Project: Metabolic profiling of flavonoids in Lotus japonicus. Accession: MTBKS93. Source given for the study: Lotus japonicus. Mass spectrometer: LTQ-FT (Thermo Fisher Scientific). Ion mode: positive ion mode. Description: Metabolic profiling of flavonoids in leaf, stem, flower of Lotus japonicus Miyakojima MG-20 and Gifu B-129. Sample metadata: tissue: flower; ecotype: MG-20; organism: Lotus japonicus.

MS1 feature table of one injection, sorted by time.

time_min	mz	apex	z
39.27	720.1263	3.6e4	2
39.27	623.0372	1.9e4	-
39.27	303.0472	1.8e4	-
39.29	615.0431	3.1e4	1
39.30	879.1285	6.2e4	1
39.30	580.0972	3.9e4	2
39.30	1101.6550	2.2e4	-
39.31	380.0330	5.6e4	-
39.32	583.1057	4.2e4	-
39.32	249.2059	3.5e4	-
39.32	579.1538	1.7e4	-
39.33	1125.6410	1.0e5	-
39.33	536.2632	3.1e4	-
39.34	820.9828	2.6e4	-
39.36	250.2105	2.2e4	-
39.36	271.1878	2.6e4	-
39.36	266.2325	2.5e4	-
39.38	813.0956	2.8e4	-
39.38	965.1952	2.7e4	1
39.38	1077.1812	1.7e4	-
39.40	435.0921	2.4e4	-
39.40	502.1036	2.2e4	-
39.41	821.0898	2.7e4	1
39.42	1119.6852	2.1e4	-
39.43	266.2323	2.7e4	-
39.43	1101.6553	1.9e4	-
39.43	489.6064	1.9e4	2
39.43	1275.2334	1.8e4	1
39.44	239.5592	6.9e4	2
39.45	1103.6583	2.3e4	-
39.45	551.8539	1.9e4	-
39.46	1011.1483	2.5e4	1
39.46	1087.3911	1.7e4	1
39.46	1019.1434	1.7e4	1
39.47	609.2681	9.9e4	-
39.47	249.2058	3.6e4	-
39.48	540.6101	3.2e4	-
39.48	820.9749	1.7e4	-
39.54	949.2006	8.9e4	1
39.54	249.2058	3.6e4	-
39.54	271.1878	3.0e4	-
39.54	266.2324	2.8e4	-
39.54	981.1379	2.1e4	1
39.55	483.0878	2.6e4	-
39.55	751.2997	2.3e4	-
39.55	746.3077	5.2e4	1
39.55	711.2704	2.6e4	1
39.55	751.2629	2.2e4	-
39.56	818.9083	1.6e4	-
39.58	472.0950	6.8e4	-
39.60	471.0896	1.1e5	-
39.60	960.1243	2.3e4	-
39.60	487.0635	2.2e4	-
39.60	476.0678	1.6e4	-
39.61	951.1273	7.0e4	1
39.61	459.5957	3.8e4	2
39.61	249.2059	3.6e4	-
39.61	271.1877	3.3e4	-
39.61	693.1346	2.9e4	-
39.61	225.0555	2.0e4	-
39.61	287.0546	2.0e4	-
39.61	459.5903	1.7e4	-
39.61	581.1612	1.7e4	-
39.61	922.1990	1.6e4	-
39.61	962.1211	1.6e4	-
39.63	914.2348	5.8e4	1
39.63	959.1215	4.9e4	-
39.63	916.1816	4.6e4	2
39.63	920.1652	2.2e4	1
39.63	935.1672	2.2e4	1
39.63	963.1179	2.1e4	-
39.63	451.1155	2.1e4	-
39.65	224.5539	1.1e5	-
39.65	692.1315	5.8e4	2
39.65	1057.3809	4.3e4	1
39.65	468.0814	2.7e4	2
39.65	266.2324	2.5e4	-
39.65	917.1849	2.5e4	-
39.65	815.9913	2.3e4	-
39.66	961.1176	3.2e4	-
39.67	816.9660	3.2e4	-
39.71	271.1878	3.4e4	-
39.71	266.2324	2.6e4	-
39.73	1140.7213	4.4e4	-
39.75	271.1876	2.8e4	-
39.75	266.2323	2.8e4	-
39.78	520.2324	5.3e4	-
39.79	897.2809	1.7e4	1
39.82	249.2058	3.6e4	-
39.83	997.3112	5.1e4	-
39.83	697.3077	1.9e4	1
39.83	562.3336	1.8e4	-
39.83	550.8482	1.7e4	-
39.84	540.6095	4.0e4	-
39.84	348.1932	3.2e4	-
39.84	1141.6569	1.9e4	-
39.86	998.3144	2.4e4	1
39.88	378.0350	6.9e4	-
39.88	509.1288	3.3e4	-
39.88	271.1878	3.2e4	-
39.90	905.1741	1.7e4	-
39.91	534.2479	2.7e4	-
39.93	271.1878	2.9e4	-
39.95	814.9711	2.8e4	-
39.96	649.2670	8.4e4	1
39.96	1043.3650	3.6e4	-
39.96	671.1082	2.6e4	-
39.96	1062.3735	2.1e4	-
39.97	441.2473	1.8e4	-
39.97	814.9875	6.4e4	1
39.97	249.2059	3.9e4	-
39.97	627.2859	3.4e4	-
39.97	892.1358	1.7e4	-
39.97	665.2357	1.6e4	-
39.99	388.1601	9.2e4	1
39.99	888.1498	4.7e4	-
39.99	1061.3701	3.5e4	-
39.99	303.0498	3.5e4	-
39.99	812.9902	3.0e4	-
39.99	393.1155	2.8e4	-
39.99	1044.3683	2.0e4	-
39.99	550.8484	1.7e4	-
40.00	377.0390	5.7e4	-
40.00	931.0903	4.4e4	-
40.00	818.9822	3.8e4	-
40.00	869.1769	2.8e4	-
40.00	886.2035	2.7e4	1
40.00	933.0863	2.2e4	1
40.00	445.5752	1.7e4	-
40.02	907.1325	3.4e4	1
40.02	445.5800	3.3e4	-
40.02	1105.6939	2.4e4	-
40.02	1101.6550	2.2e4	-
40.02	671.6098	2.0e4	-
40.02	827.2000	2.0e4	-
40.03	435.1014	3.0e4	1
40.03	1357.1794	2.8e4	1
40.03	567.1339	1.9e4	-
40.03	932.0938	1.9e4	-
40.05	378.0350	7.4e4	-
40.05	888.6519	4.9e4	1
40.05	923.0960	4.2e4	-
40.05	266.2324	2.8e4	-
40.05	1105.1920	1.9e4	1
40.07	218.0478	2.9e4	-
40.07	889.1532	2.3e4	2
40.08	437.0998	3.2e4	-
40.08	235.1803	2.2e4	-
40.08	446.0814	1.7e4	-
40.08	1102.6578	1.7e4	-
40.09	250.2095	2.6e4	-
40.09	1322.2364	1.6e4	-
40.10	893.1644	5.5e4	1
40.10	249.2058	4.4e4	-
40.11	473.0475	2.4e4	-
40.11	1217.1922	3.1e4	1
40.11	1233.1648	1.6e4	-
40.13	376.0380	7.8e4	-
40.13	924.0991	2.2e4	-
40.13	767.1426	2.1e4	-
40.13	550.8485	2.0e4	-
40.14	1119.6771	3.5e4	-
40.14	271.1878	2.7e4	-
40.15	1126.6416	2.6e4	-
40.16	698.3226	2.8e4	-
40.16	850.4273	1.8e4	-
40.16	458.0773	1.7e4	-
40.17	479.1183	1.1e5	1
40.20	611.2878	2.5e4	-
40.20	1028.4586	2.1e4	-
40.20	935.1851	2.1e4	1
40.20	609.2681	1.9e4	-
40.20	303.0498	1.7e4	-
40.21	540.6094	1.9e4	-
40.25	1122.3167	4.4e4	1
40.25	249.2059	3.9e4	-
40.25	562.3334	1.8e4	-
40.27	266.2324	2.9e4	-
40.28	1102.3407	2.7e4	-
40.29	810.3906	8.5e4	-
40.29	277.1387	2.1e4	-
40.30	271.1878	2.6e4	-
40.31	1127.6931	1.7e4	-
40.31	366.1750	3.7e4	-
40.31	668.2297	3.4e4	-
40.36	905.1746	3.3e4	1
40.38	366.1757	6.6e4	1
40.38	371.1310	2.7e4	-
40.39	472.0929	2.6e4	-
40.39	949.2007	2.3e4	1
40.40	1140.6037	2.2e4	-
40.40	820.9799	1.9e4	-
40.41	819.2315	3.1e4	1
40.41	1057.3807	3.1e4	1
40.42	224.5539	9.6e4	2
40.42	916.6834	3.5e4	-
40.42	692.6331	2.0e4	-
40.43	379.0381	2.2e4	-
40.44	951.1272	5.3e4	1
40.44	914.2347	2.1e4	-
